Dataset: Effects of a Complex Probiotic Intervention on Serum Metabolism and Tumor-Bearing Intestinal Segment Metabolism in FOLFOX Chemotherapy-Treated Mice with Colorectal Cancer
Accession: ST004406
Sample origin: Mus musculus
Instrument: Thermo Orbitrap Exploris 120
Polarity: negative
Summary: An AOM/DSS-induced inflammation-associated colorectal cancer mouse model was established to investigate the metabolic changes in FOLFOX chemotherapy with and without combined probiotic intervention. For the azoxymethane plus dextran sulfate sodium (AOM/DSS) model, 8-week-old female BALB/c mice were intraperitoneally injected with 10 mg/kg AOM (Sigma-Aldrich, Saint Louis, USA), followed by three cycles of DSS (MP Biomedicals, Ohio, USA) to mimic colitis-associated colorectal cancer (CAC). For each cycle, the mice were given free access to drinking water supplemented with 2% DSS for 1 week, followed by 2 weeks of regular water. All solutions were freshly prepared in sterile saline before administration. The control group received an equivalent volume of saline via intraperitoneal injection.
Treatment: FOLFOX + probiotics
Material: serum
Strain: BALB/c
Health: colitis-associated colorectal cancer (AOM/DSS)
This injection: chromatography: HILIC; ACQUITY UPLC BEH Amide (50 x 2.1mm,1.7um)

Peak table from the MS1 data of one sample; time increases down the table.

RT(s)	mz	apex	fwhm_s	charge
81	731.997	2.4e5	28	-
81	783.503	2.0e5	24	-
81	678.328	1.8e5	19	-
81	677.663	1.7e5	26	-
81	587.993	1.6e5	18	-
81	697.993	1.6e5	26	-
81	622.662	1.1e5	9	-
81	106.922	1.1e5	19	-
81	1050.015	6.5e5	29	-
81	553.324	1.5e5	10	-
81	1054.509	9.1e4	7	-
82	803.999	1.8e5	22	-
82	658.663	1.6e5	21	-
82	1160.016	1.5e5	17	-
82	837.751	1.4e5	24	-
82	933.255	1.4e5	7	-
82	1185.020	1.4e5	17	-
82	354.984	1.1e5	10	-
83	930.759	3.1e5	28	-
83	918.008	2.4e5	24	-
83	1063.763	1.3e5	9	-
83	1169.273	9.7e4	5	2
83	767.998	9.1e4	7	-
83	1132.516	8.9e4	5	-
83	229.047	6.4e5	8	-
83	1032.346	3.1e5	28	-
83	231.045	2.3e5	7	-
83	1050.515	1.8e5	27	-
83	1158.519	1.7e5	25	1
84	1031.016	2.0e5	28	-
84	916.010	1.8e5	23	-
84	903.259	1.7e5	21	-
84	984.005	1.5e5	26	-
84	836.338	1.2e5	5	-
84	947.338	9.2e4	7	-
85	946.505	5.5e5	26	-
85	1015.346	4.8e5	29	-
85	943.261	2.4e5	27	-
85	1015.678	1.6e5	27	-
85	201.034	1.4e5	5	-
85	789.564	1.2e5	9	-
85	1107.512	1.1e5	7	-
85	839.255	1.1e5	9	-
85	889.510	9.6e4	7	2
85	1051.013	3.6e5	29	-
85	1079.512	2.1e5	28	-
85	123.949	2.0e5	19	-
85	520.275	1.5e5	8	-
85	1146.265	1.5e5	23	-
85	928.761	1.2e5	17	2
85	623.328	1.1e5	9	-
86	944.508	7.7e5	28	-
86	181.036	4.8e5	5	-
86	978.679	4.1e5	28	-
86	784.002	2.9e5	28	-
86	518.279	2.8e5	9	-
86	1144.269	1.7e5	13	-
86	902.758	1.7e5	13	-
86	1077.763	1.2e5	5	-
87	251.078	5.3e5	5	-
87	943.344	2.4e5	16	-
87	1104.016	2.3e5	24	-
87	1103.018	2.0e5	24	-
87	941.513	1.9e5	24	-
87	890.507	1.7e5	22	-
87	642.993	1.4e5	19	-
87	1017.676	1.3e5	19	-
87	551.326	1.2e5	9	-
87	1047.353	1.0e5	7	-
87	786.499	9.5e4	4	-
87	730.000	3.2e5	29	-
87	836.506	3.2e5	26	-
87	125.946	1.9e5	29	-
87	929.004	1.9e5	27	-
87	1080.011	1.8e5	25	-
87	498.311	1.8e5	7	-
87	1091.765	1.3e5	18	2
87	1186.020	1.3e5	17	2
88	837.004	5.2e5	28	-
88	947.004	4.3e5	27	-
88	944.259	3.2e5	25	-
88	1171.268	2.2e5	26	-
88	1184.520	1.9e5	19	1
88	1009.265	1.1e5	5	2
88	462.335	9.6e4	6	-
89	809.534	1.3e6	13	1
89	496.295	9.6e5	10	1
89	944.009	9.6e5	28	-
89	942.012	4.1e5	28	-
89	983.338	2.4e5	29	-
89	941.013	1.7e5	19	-
89	1049.684	1.5e5	14	-
89	981.008	1.5e5	29	-
89	913.513	1.2e5	11	-
89	877.753	1.1e5	9	-
89	934.254	1.0e5	8	-
89	901.550	9.4e4	5	-
89	460.318	5.3e5	10	1
89	1016.677	5.1e5	28	-
89	982.673	3.2e5	28	-
